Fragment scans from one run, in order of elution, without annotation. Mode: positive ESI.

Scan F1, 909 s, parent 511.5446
283.0614|606, 283.2146|420, 327.2301|430, 405.1067|469, 465.2638|387, 467.2187|999, 469.2916|726, 493.3172|472, 495.3662|519, 507.2386|401

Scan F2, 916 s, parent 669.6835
295.1075|50, 313.0915|81, 333.2161|43, 379.2534|57, 405.2017|24, 625.4055|999, 626.4194|321, 627.3351|80, 651.3753|262, 652.3593|54

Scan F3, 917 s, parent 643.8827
355.2337|205, 383.2835|106, 573.4053|104, 598.4399|124, 599.3661|999, 600.4114|328, 601.4351|722, 607.8035|122, 625.2108|202, 627.3423|286

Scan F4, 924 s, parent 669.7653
313.1053|102, 379.2042|61, 464.1161|75, 583.3616|63, 625.3906|999, 626.3986|437, 627.3480|49, 651.3932|342, 652.4027|165, 653.4677|101

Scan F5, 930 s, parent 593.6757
313.1123|999, 314.1284|183, 331.0402|21, 469.1966|32, 509.2555|82, 547.2777|21, 549.2169|39, 575.3066|29, 577.2548|226, 578.3289|50

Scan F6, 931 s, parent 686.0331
378.3031|111, 515.3939|999, 555.2161|96, 581.3033|86, 597.2094|171, 599.2643|565, 600.2489|165, 601.1781|103, 643.2225|189, 643.4675|122

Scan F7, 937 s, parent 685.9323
377.1657|241, 423.1994|349, 429.0219|285, 511.3238|295, 555.2285|295, 598.3068|294, 599.2650|999, 600.1888|368, 670.3710|236, 683.3834|679

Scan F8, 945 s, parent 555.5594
313.1549|858, 327.2524|457, 371.1841|513, 408.0518|363, 409.0525|430, 491.2698|508, 493.1941|625, 511.2210|999, 513.2910|422, 537.2460|699

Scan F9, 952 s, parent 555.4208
214.9733|252, 371.2124|314, 408.0091|533, 449.1595|301, 468.1848|300, 493.2371|264, 509.2931|505, 511.2488|999, 537.1119|419, 553.2192|361

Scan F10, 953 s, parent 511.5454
283.1305|999, 303.0980|468, 327.1729|959, 428.2310|711, 429.3068|700, 467.2607|979, 493.3520|509, 495.0635|445, 502.1434|462, 507.3042|784

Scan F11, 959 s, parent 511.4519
283.1393|999, 327.1507|468, 397.2879|233, 425.4933|165, 465.2776|261, 467.1559|930, 468.3220|175, 493.2615|286, 494.3734|183, 495.3350|468

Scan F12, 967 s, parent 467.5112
239.0795|612, 259.0218|371, 283.1173|576, 311.0814|353, 410.3516|400, 421.1812|772, 422.2506|432, 423.2526|999, 449.2343|977, 451.2738|861

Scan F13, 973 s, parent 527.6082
259.0458|476, 260.0497|71, 269.0957|85, 295.1655|83, 313.1164|769, 314.1566|111, 327.1646|75, 483.3521|999, 484.3709|200, 509.3684|173

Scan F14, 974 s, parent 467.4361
239.0664|457, 259.1305|551, 283.0527|384, 421.2607|999, 422.2396|419, 423.2072|248, 449.1825|341, 449.4094|191, 451.0868|258, 451.2805|426

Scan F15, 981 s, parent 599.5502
305.1409|164, 314.0795|180, 317.1823|161, 319.1535|161, 405.2176|194, 433.3081|582, 493.2377|195, 512.3496|167, 555.2512|999, 583.3756|270

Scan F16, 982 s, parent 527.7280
259.0931|396, 295.1248|144, 313.1511|896, 314.1017|225, 327.1548|404, 408.0717|113, 483.3599|999, 484.3203|298, 509.2914|482, 510.3323|169

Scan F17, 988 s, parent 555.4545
327.1519|284, 347.0723|232, 371.3103|353, 408.0340|719, 449.2676|270, 491.7780|239, 511.3076|999, 537.1816|586, 538.4712|246, 553.2487|287

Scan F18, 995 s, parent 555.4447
313.1586|272, 371.1348|264, 408.0156|999, 493.1454|259, 509.1655|226, 511.2063|709, 513.1721|295, 537.0906|263, 537.2605|354, 553.4032|577

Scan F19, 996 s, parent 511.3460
275.0453|289, 283.1283|803, 327.0306|467, 327.1890|314, 465.2306|468, 467.2126|999, 468.3208|335, 493.1768|444, 495.0769|281, 495.3580|363

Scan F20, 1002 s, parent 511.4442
283.0876|715, 284.1073|199, 303.1306|343, 327.1284|420, 343.1348|238, 449.2383|249, 467.1899|999, 493.2997|229, 495.0884|271, 495.3749|227

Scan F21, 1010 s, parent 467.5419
239.0455|929, 259.0451|616, 283.0842|660, 355.0568|629, 379.1465|313, 421.2114|999, 422.3062|429, 423.2355|619, 449.3241|715, 451.2177|716

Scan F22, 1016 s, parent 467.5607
239.0550|999, 259.0581|491, 283.0816|860, 355.0311|304, 421.3162|887, 422.3171|369, 423.1867|639, 449.3127|506, 451.1811|653, 451.3896|362

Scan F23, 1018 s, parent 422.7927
134.1166|99, 148.0760|114, 195.0839|67, 239.1270|54, 322.2054|78, 336.2504|999, 337.2645|304, 350.2165|83, 351.2625|51, 377.2336|82

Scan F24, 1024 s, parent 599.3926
250.3163|245, 317.2326|223, 333.0465|179, 348.2943|999, 349.2973|199, 405.0842|192, 493.2031|227, 555.2329|970, 556.2999|236, 582.3298|185

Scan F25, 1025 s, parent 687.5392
387.1596|236, 395.2733|252, 581.3135|198, 599.3682|208, 600.2247|417, 643.3030|746, 667.4194|999, 668.3947|706, 669.3394|220, 685.4038|340

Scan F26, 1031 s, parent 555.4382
327.1537|247, 371.0592|324, 408.0065|511, 408.9700|318, 467.1743|498, 493.2914|225, 494.1470|343, 511.2555|999, 512.2885|429, 537.3862|774

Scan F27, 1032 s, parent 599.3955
348.2202|999, 350.2393|206, 482.5098|270, 484.4902|197, 493.1501|254, 511.2260|351, 537.3043|227, 555.1832|787, 595.2939|539, 597.2648|463

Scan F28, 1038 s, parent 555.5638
222.0890|183, 313.2961|175, 372.1349|199, 405.2172|164, 407.9153|250, 493.1626|175, 511.2786|999, 512.2374|217, 537.2507|380, 538.4274|160

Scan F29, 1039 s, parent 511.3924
253.1383|999, 283.1755|759, 303.1203|443, 327.1194|760, 347.0864|221, 423.1656|274, 467.1050|393, 493.3810|370, 495.3716|306, 509.2801|223

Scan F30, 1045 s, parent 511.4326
283.1394|999, 303.1008|294, 327.1418|260, 423.1783|224, 465.1998|380, 467.1187|380, 468.1923|277, 493.2966|258, 494.4618|293, 495.2506|340

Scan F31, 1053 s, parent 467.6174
239.0710|999, 259.0688|688, 283.1018|965, 355.0427|701, 421.2482|836, 422.3556|346, 423.1938|657, 444.7274|635, 449.1747|636, 451.2275|560

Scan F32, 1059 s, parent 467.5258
173.0692|431, 259.0276|520, 283.1440|433, 337.2025|493, 338.1860|581, 355.1104|999, 420.9753|439, 421.2397|620, 449.2740|591, 451.2862|732

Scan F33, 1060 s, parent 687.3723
354.9902|217, 356.0486|204, 429.0397|817, 429.9903|999, 430.9890|723, 432.0346|332, 599.2930|227, 600.2996|325, 643.3233|334, 685.3728|156

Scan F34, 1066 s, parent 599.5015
313.1067|556, 314.0533|223, 331.0176|140, 405.1120|117, 555.2120|999, 556.2441|272, 565.2750|116, 581.2424|322, 590.2106|147, 590.9586|130

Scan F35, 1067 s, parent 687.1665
356.0706|252, 356.9576|107, 358.9622|123, 429.0413|440, 430.0517|999, 431.0212|539, 600.2332|218, 643.2028|189, 668.5059|129, 669.4500|92

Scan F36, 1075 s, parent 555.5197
235.0104|352, 313.0856|421, 409.1473|231, 423.1047|244, 449.2208|342, 467.2224|349, 511.3305|999, 514.5905|211, 536.2567|295, 536.4965|224

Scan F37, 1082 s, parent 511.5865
418.2518|574, 423.2284|377, 449.2593|663, 461.3448|507, 467.2359|999, 468.2887|453, 475.2498|348, 491.3064|467, 493.2495|657, 495.1926|781

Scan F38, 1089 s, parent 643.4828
337.1011|471, 388.3345|462, 479.1355|668, 584.1080|561, 599.3862|580, 600.6611|702, 621.1387|950, 623.6376|650, 626.9236|999, 639.0045|482

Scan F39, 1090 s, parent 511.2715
467.2682|756, 468.9781|639, 486.7444|734, 488.9164|678, 490.5577|718, 491.1032|623, 492.2279|613, 492.7171|602, 493.1895|999, 507.3733|576

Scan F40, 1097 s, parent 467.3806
380.0267|616, 423.1915|999, 444.8944|468, 446.4064|449, 449.2433|493, 462.3995|553, 462.8379|518, 463.4470|591, 464.2805|724, 465.8120|543

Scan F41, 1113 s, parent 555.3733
423.1438|297, 449.2617|316, 455.2214|342, 467.1860|243, 493.1713|489, 509.6543|367, 511.2300|999, 532.7983|300, 534.2786|459, 537.2891|369

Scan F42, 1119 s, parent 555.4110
405.2346|389, 467.1943|355, 497.1257|841, 510.7645|359, 511.2241|999, 514.6721|428, 523.1005|382, 536.1906|828, 537.1377|811, 552.6786|527

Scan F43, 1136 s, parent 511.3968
303.0888|332, 405.1592|314, 433.0861|289, 467.0174|428, 467.2371|999, 468.2198|306, 487.0357|328, 489.5353|337, 491.1859|360, 493.3333|923

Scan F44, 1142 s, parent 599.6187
493.1792|429, 501.3975|228, 539.9288|311, 545.3970|255, 555.2257|999, 558.5554|472, 581.8656|249, 588.8967|402, 590.2408|197, 591.9908|394

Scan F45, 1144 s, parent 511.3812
257.2726|348, 381.9488|618, 384.2093|462, 464.8035|281, 481.5855|315, 487.6567|392, 491.1452|318, 492.4183|999, 494.2404|256, 504.4889|360

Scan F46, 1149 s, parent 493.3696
177.0451|322, 237.1760|258, 247.1459|404, 287.1488|229, 301.2161|882, 302.1869|280, 325.1688|999, 343.0869|345, 367.1548|379, 475.2679|657

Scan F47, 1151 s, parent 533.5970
177.0319|779, 220.8240|680, 239.1167|795, 295.1953|613, 445.1751|729, 489.1933|999, 490.2408|626, 515.1807|678, 518.4910|614, 522.8344|700

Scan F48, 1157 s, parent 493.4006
247.1307|833, 255.0943|681, 301.2413|999, 325.1689|827, 327.1194|712, 327.2917|716, 339.2006|778, 367.2115|693, 474.8255|654, 475.1937|904

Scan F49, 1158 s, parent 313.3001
109.1325|999, 110.0840|332, 123.0621|562, 135.1472|494, 219.1593|612, 237.2699|795, 239.1886|364, 248.8969|367, 255.0843|443, 291.8678|403

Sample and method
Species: Fungi
Mass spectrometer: amaZon X
Preparation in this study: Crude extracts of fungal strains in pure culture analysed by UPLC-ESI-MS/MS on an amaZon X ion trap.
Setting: root endosphere isolate
Method: UPLC-ESI-MS/MS, amaZon X
Material: crude extract of pure fungal culture
Project: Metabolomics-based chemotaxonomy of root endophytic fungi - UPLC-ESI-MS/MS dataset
